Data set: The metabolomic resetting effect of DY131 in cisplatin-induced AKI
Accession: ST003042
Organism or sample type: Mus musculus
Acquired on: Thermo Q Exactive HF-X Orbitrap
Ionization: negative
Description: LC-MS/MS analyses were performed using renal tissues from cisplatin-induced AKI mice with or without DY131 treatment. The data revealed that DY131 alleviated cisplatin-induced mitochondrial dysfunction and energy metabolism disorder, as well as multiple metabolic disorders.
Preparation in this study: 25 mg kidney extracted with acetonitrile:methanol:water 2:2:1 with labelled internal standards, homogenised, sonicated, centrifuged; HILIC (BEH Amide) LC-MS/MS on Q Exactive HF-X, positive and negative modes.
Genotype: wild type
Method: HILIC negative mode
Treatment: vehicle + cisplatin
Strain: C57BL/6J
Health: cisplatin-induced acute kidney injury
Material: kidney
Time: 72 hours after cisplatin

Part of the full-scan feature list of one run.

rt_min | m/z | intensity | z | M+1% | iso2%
0.08 | 338.963 | 2.0e4 | - | - | -
0.12 | 340.203 | 2.1e4 | - | - | -
0.20 | 196.083 | 2.3e4 | - | - | -
0.23 | 116.034 | 8.2e4 | - | - | -
0.23 | 194.905 | 1.7e4 | - | - | -
0.28 | 235.181 | 2.1e4 | - | - | -
0.31 | 284.267 | 4.7e4 | - | - | -
0.31 | 213.185 | 1.7e4 | - | - | -
0.33 | 100.003 | 3.0e4 | - | - | -
0.33 | 142.929 | 2.4e4 | - | - | -
0.33 | 191.988 | 1.7e4 | - | - | -
0.55 | 98.023 | 2.5e5 | - | - | -
0.55 | 130.943 | 2.2e5 | - | - | -
0.56 | 73.028 | 1.4e5 | - | - | -
0.58 | 201.004 | 1.9e5 | - | - | -
0.58 | 85.003 | 1.7e5 | - | - | -
0.71 | 73.028 | 2.0e5 | - | - | -
0.72 | 377.236 | 1.8e5 | - | - | -
0.72 | 148.972 | 1.6e5 | - | - | -
0.74 | 375.220 | 2.7e5 | - | - | -
0.74 | 483.116 | 2.7e5 | - | - | -
0.74 | 451.089 | 1.7e5 | - | - | -
0.74 | 125.928 | 1.7e5 | - | - | -
0.74 | 150.031 | 1.3e5 | - | - | -
0.75 | 445.258 | 2.3e5 | - | - | -
0.75 | 144.044 | 1.4e5 | - | - | -
0.77 | 167.978 | 2.3e5 | - | - | -
0.77 | 139.937 | 1.9e5 | - | - | -
0.77 | 152.034 | 1.5e5 | - | - | -
0.77 | 155.960 | 1.4e5 | - | - | -
0.77 | 496.246 | 1.2e5 | - | - | -
0.78 | 189.033 | 2.7e5 | - | - | -
0.80 | 138.969 | 1.3e5 | - | - | -
0.81 | 476.278 | 2.2e5 | - | - | -
0.81 | 109.941 | 1.1e5 | - | - | -
0.81 | 130.929 | 7.5e4 | - | - | -
0.83 | 188.019 | 2.1e5 | - | - | -
0.83 | 185.153 | 1.1e5 | - | - | -
0.83 | 339.199 | 9.4e4 | - | - | -
0.84 | 768.544 | 8.6e4 | - | - | -
0.84 | 448.245 | 6.0e4 | - | - | -
0.86 | 225.007 | 1.3e5 | - | - | -
0.86 | 350.964 | 9.8e4 | - | - | -
0.86 | 348.965 | 8.0e4 | - | - | -
0.86 | 213.149 | 6.4e4 | - | - | -
0.86 | 117.927 | 5.0e4 | - | - | -
0.86 | 477.281 | 5.0e4 | - | - | -
0.86 | 239.164 | 4.1e4 | - | - | -
0.88 | 83.024 | 2.1e5 | - | - | -
0.88 | 347.962 | 1.4e5 | - | - | -
0.88 | 172.024 | 1.4e5 | - | - | -
0.88 | 185.027 | 1.1e5 | - | - | -
0.88 | 94.029 | 5.0e4 | - | - | -
0.89 | 349.962 | 2.3e5 | - | - | -
0.89 | 169.122 | 1.1e5 | - | - | -
0.89 | 241.011 | 6.9e4 | - | - | -
0.89 | 407.244 | 5.0e4 | - | - | -
0.89 | 198.040 | 3.6e4 | - | - | -
0.91 | 146.023 | 2.1e5 | - | - | -
0.91 | 248.095 | 6.6e4 | - | - | -
0.91 | 353.965 | 5.3e4 | - | - | -
0.91 | 81.952 | 3.0e4 | - | - | -
0.91 | 72.008 | 2.6e4 | - | - | -
0.92 | 144.029 | 2.2e5 | - | - | -
0.92 | 259.012 | 1.5e5 | - | - | -
0.92 | 229.002 | 8.2e4 | - | - | -
0.92 | 423.238 | 8.1e4 | - | - | -
0.92 | 130.086 | 7.3e4 | - | - | -
0.92 | 92.024 | 6.9e4 | - | - | -
0.92 | 430.242 | 6.3e4 | - | - | -
0.92 | 91.054 | 5.9e4 | - | - | -
0.92 | 355.966 | 5.6e4 | - | - | -
0.92 | 76.969 | 3.7e4 | - | - | -
0.94 | 419.255 | 2.8e5 | 1 | 23 | -
0.94 | 236.096 | 9.4e4 | - | - | -
0.94 | 202.017 | 7.8e4 | - | - | -
0.94 | 204.050 | 6.0e4 | - | - | -
0.95 | 211.046 | 2.7e5 | - | - | -
0.95 | 234.080 | 1.1e5 | - | - | -
0.95 | 102.018 | 6.7e4 | - | - | -
0.95 | 206.154 | 6.4e4 | - | - | -
0.95 | 167.979 | 5.5e4 | - | - | -
0.97 | 243.992 | 2.0e5 | - | - | -
0.97 | 282.988 | 1.9e5 | - | - | -
0.97 | 819.592 | 1.9e5 | - | - | -
0.97 | 109.051 | 1.8e5 | - | - | -
0.97 | 100.003 | 1.6e5 | - | - | -
0.97 | 384.257 | 1.0e5 | - | - | -
0.97 | 209.001 | 9.1e4 | - | - | -
0.97 | 323.027 | 4.5e4 | - | - | -
0.98 | 239.030 | 2.1e5 | - | - | -
0.98 | 158.008 | 1.0e5 | - | - | -
0.98 | 133.049 | 4.0e4 | - | - | -
1.00 | 795.517 | 2.0e5 | - | - | -
1.00 | 236.105 | 1.4e5 | - | - | -
1.00 | 216.014 | 9.7e4 | - | - | -
1.00 | 221.154 | 8.7e4 | - | - | -
1.00 | 174.011 | 6.3e4 | - | - | -
1.00 | 912.576 | 5.3e4 | 1 | 74 | -
1.00 | 201.024 | 4.1e4 | - | - | -
